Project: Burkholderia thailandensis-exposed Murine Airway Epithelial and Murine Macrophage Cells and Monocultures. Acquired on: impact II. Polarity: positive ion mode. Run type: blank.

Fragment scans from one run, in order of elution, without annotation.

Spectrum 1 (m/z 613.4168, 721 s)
ProductMz & Intensity \\
121.014 & 3936 \\
137.009 & 2350 \\
179.001 & 533 \\
205.107 & 3572 \\
223.118 & 2844 \\
239.113 & 1448 \\
289.202 & 7598 \\
307.212 & 10000 \\
433.299 & 1276 \\

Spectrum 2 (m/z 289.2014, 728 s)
ProductMz & Intensity \\
104.983 & 829 \\
118.998 & 1548 \\
121.014 & 10000 \\
122.014 & 1134 \\
123.011 & 499 \\
137.009 & 5586 \\
138.009 & 665 \\
153.004 & 1655 \\
171.015 & 594 \\
205.108 & 2286 \\
221.103 & 637 \\
223.118 & 1179 \\
239.113 & 476 \\
289.202 & 557 \\

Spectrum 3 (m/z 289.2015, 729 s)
ProductMz & Intensity \\
104.983 & 818 \\
118.998 & 1541 \\
121.014 & 10000 \\
122.014 & 1235 \\
123.011 & 524 \\
137.009 & 5391 \\
153.004 & 1772 \\
155.019 & 462 \\
171.015 & 616 \\
205.108 & 2344 \\
221.103 & 594 \\
223.118 & 1221 \\
239.113 & 457 \\
289.202 & 590 \\

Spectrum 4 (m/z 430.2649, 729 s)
ProductMz & Intensity \\
111.118 & 10000 \\
143.143 & 2406 \\
179.002 & 1969 \\
194.997 & 1100 \\
203.165 & 3218 \\
213.008 & 485 \\

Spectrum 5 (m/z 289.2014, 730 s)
ProductMz & Intensity \\
104.983 & 880 \\
118.998 & 1687 \\
121.014 & 10000 \\
122.014 & 1388 \\
123.011 & 504 \\
137.009 & 5537 \\
138.009 & 715 \\
153.004 & 1752 \\
171.015 & 621 \\
205.108 & 2435 \\
221.103 & 693 \\
223.118 & 1306 \\
239.113 & 485 \\
289.201 & 614 \\

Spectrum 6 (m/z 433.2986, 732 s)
ProductMz & Intensity \\
164.986 & 5439 \\
179.001 & 10000 \\
180.981 & 3145 \\
194.996 & 5073 \\
197.012 & 3069 \\
198.991 & 1400 \\
213.007 & 2354 \\
229.002 & 2177 \\
263.095 & 540 \\
433.298 & 9692 \\

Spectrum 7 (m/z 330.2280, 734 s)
ProductMz & Intensity \\
121.014 & 10000 \\
137.009 & 5278 \\
153.004 & 2169 \\
171.014 & 1176 \\
205.108 & 1899 \\
223.118 & 1080 \\
289.202 & 2805 \\
307.212 & 2944 \\

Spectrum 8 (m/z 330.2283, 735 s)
ProductMz & Intensity \\
121.014 & 10000 \\
137.009 & 5562 \\
153.004 & 2164 \\
171.014 & 1449 \\
205.108 & 1726 \\
223.118 & 987 \\
289.202 & 2964 \\
307.212 & 3525 \\

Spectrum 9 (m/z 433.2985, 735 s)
ProductMz & Intensity \\
164.986 & 5176 \\
179.001 & 8804 \\
180.981 & 2942 \\
194.996 & 4763 \\
197.011 & 2510 \\
213.007 & 1741 \\
229.003 & 1804 \\
249.079 & 529 \\
433.298 & 10000 \\

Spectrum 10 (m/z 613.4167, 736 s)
ProductMz & Intensity \\
121.014 & 4539 \\
137.009 & 1917 \\
153.004 & 727 \\
179.002 & 488 \\
205.108 & 4426 \\
221.103 & 1287 \\
223.118 & 2456 \\
239.114 & 971 \\
289.201 & 8799 \\
307.212 & 10000 \\
433.298 & 1287 \\

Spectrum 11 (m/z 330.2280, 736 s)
ProductMz & Intensity \\
77.006 & 368 \\
121.014 & 10000 \\
137.009 & 5752 \\
153.004 & 2303 \\
155.019 & 673 \\
171.014 & 1334 \\
205.108 & 1580 \\
223.118 & 884 \\
289.201 & 2893 \\
307.212 & 3020 \\

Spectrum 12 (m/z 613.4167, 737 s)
ProductMz & Intensity \\
121.014 & 5396 \\
137.009 & 2295 \\
153.004 & 665 \\
179.002 & 616 \\
205.108 & 5640 \\
221.103 & 1362 \\
223.119 & 2729 \\
239.114 & 969 \\
289.202 & 9600 \\
307.212 & 10000 \\
309.213 & 706 \\
433.298 & 1288 \\
